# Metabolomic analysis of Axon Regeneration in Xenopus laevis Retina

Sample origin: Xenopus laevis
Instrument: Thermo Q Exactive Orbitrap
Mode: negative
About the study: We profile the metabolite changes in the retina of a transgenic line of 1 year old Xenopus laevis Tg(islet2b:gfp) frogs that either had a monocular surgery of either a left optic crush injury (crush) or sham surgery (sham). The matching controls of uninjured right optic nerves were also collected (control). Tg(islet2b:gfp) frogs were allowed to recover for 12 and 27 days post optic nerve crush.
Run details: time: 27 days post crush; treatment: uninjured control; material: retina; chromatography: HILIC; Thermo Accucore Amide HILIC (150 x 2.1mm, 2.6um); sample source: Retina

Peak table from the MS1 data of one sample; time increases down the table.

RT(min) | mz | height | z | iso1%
1.48 | 231.0708 | 1.1e4 | - | -
1.48 | 191.9285 | 1.1e4 | - | -
1.48 | 238.0930 | 1.1e4 | - | -
1.48 | 238.9316 | 1.1e4 | - | -
1.48 | 161.8749 | 1.1e4 | - | -
1.48 | 219.0905 | 1.1e4 | - | -
1.48 | 209.0614 | 1.1e4 | - | -
1.48 | 384.9357 | 1.1e4 | - | -
1.48 | 257.9192 | 1.0e4 | - | -
1.48 | 117.0182 | 1.0e4 | - | -
1.48 | 264.1356 | 1.0e4 | - | -
1.48 | 259.8164 | 9.8e3 | - | -
1.48 | 300.0313 | 9.8e3 | - | -
1.48 | 104.9527 | 9.8e3 | - | -
1.48 | 355.2300 | 9.6e3 | - | -
1.48 | 220.8140 | 9.5e3 | - | -
1.48 | 143.8641 | 9.3e3 | - | -
1.48 | 325.8335 | 9.2e3 | - | -
1.48 | 154.9228 | 9.1e3 | - | -
1.48 | 100.9027 | 9.0e3 | - | -
1.48 | 168.8748 | 9.0e3 | - | -
1.48 | 265.7501 | 8.8e3 | - | -
1.48 | 348.0104 | 8.7e3 | - | -
1.48 | 250.8841 | 8.6e3 | - | -
1.48 | 225.8971 | 8.5e3 | - | -
1.48 | 452.9233 | 8.5e3 | - | -
1.48 | 350.0080 | 8.3e3 | - | -
1.48 | 395.1760 | 8.2e3 | - | -
1.48 | 161.8644 | 8.2e3 | - | -
1.48 | 215.8682 | 8.2e3 | - | -
1.48 | 326.9038 | 7.9e3 | - | -
1.48 | 236.0806 | 7.8e3 | - | -
1.48 | 199.8865 | 7.8e3 | - | -
1.48 | 315.8044 | 7.7e3 | - | -
1.48 | 386.8414 | 7.7e3 | - | -
1.48 | 245.9474 | 7.7e3 | - | -
1.48 | 224.0772 | 7.6e3 | - | -
1.48 | 182.8099 | 7.5e3 | - | -
1.48 | 308.7698 | 7.4e3 | - | -
1.48 | 156.8727 | 7.4e3 | - | -
1.48 | 419.2205 | 7.3e3 | - | -
1.48 | 423.2074 | 7.3e3 | - | -
1.48 | 183.8477 | 7.2e3 | - | -
1.48 | 200.9130 | 7.2e3 | - | -
1.48 | 222.8297 | 7.1e3 | - | -
1.48 | 218.8169 | 7.1e3 | - | -
1.48 | 409.1919 | 6.6e3 | - | -
1.48 | 335.9925 | 6.3e3 | - | -
1.48 | 400.9097 | 6.3e3 | - | -
1.48 | 498.7844 | 6.2e3 | - | -
1.48 | 376.8128 | 6.2e3 | - | -
1.51 | 159.8686 | 5.0e4 | - | -
1.56 | 159.8682 | 4.0e4 | - | -
1.60 | 231.8292 | 9.4e3 | - | -
1.62 | 227.7936 | 1.2e5 | - | -
1.62 | 82.9706 | 8.0e4 | - | -
1.62 | 312.7314 | 6.0e4 | 1 | 9
1.62 | 137.0082 | 5.0e4 | - | -
1.62 | 246.8050 | 4.5e4 | - | -
1.62 | 244.8068 | 4.4e4 | - | -
1.62 | 310.7335 | 4.2e4 | - | -
1.62 | 128.9585 | 3.4e4 | - | -
1.62 | 107.9927 | 3.2e4 | - | -
1.62 | 339.2332 | 2.9e4 | - | -
1.62 | 127.8963 | 2.3e4 | - | -
1.62 | 316.7267 | 2.3e4 | - | -
1.62 | 158.8700 | 2.2e4 | - | -
1.62 | 232.7636 | 2.2e4 | - | -
1.62 | 98.9056 | 1.9e4 | - | -
1.62 | 316.9480 | 1.7e4 | - | -
1.62 | 248.8025 | 1.6e4 | - | -
1.62 | 139.8960 | 1.4e4 | - | -
1.62 | 180.8117 | 1.3e4 | - | -
1.62 | 210.8837 | 1.3e4 | - | -
1.62 | 100.9038 | 1.2e4 | - | -
1.62 | 118.0135 | 1.2e4 | - | -
1.62 | 384.9358 | 1.1e4 | - | -
1.62 | 181.8602 | 1.1e4 | - | -
1.62 | 209.0614 | 1.0e4 | - | -
1.62 | 102.9557 | 1.0e4 | - | -
1.62 | 512.3286 | 1.0e4 | - | -
1.62 | 269.7462 | 1.0e4 | - | -
1.62 | 233.8273 | 9.3e3 | - | -
1.62 | 214.8327 | 9.2e3 | - | -
1.62 | 212.8344 | 7.5e3 | - | -
1.62 | 255.7706 | 7.0e3 | - | -
1.62 | 288.0880 | 6.1e3 | - | -
1.62 | 212.8817 | 6.1e3 | - | -
1.63 | 162.9816 | 1.2e5 | - | -
1.63 | 159.8686 | 9.7e4 | - | -
1.63 | 180.8990 | 9.4e4 | - | -
1.63 | 164.0040 | 8.0e4 | - | -
1.63 | 391.1893 | 7.6e4 | - | -
1.63 | 158.8459 | 5.9e4 | - | -
1.63 | 173.0844 | 5.5e4 | 1 | 12
1.63 | 172.0911 | 4.3e4 | - | -
1.63 | 345.1836 | 4.2e4 | - | -
1.63 | 178.9766 | 4.1e4 | - | -
1.63 | 68.9944 | 4.0e4 | - | -
1.63 | 135.9700 | 3.9e4 | - | -
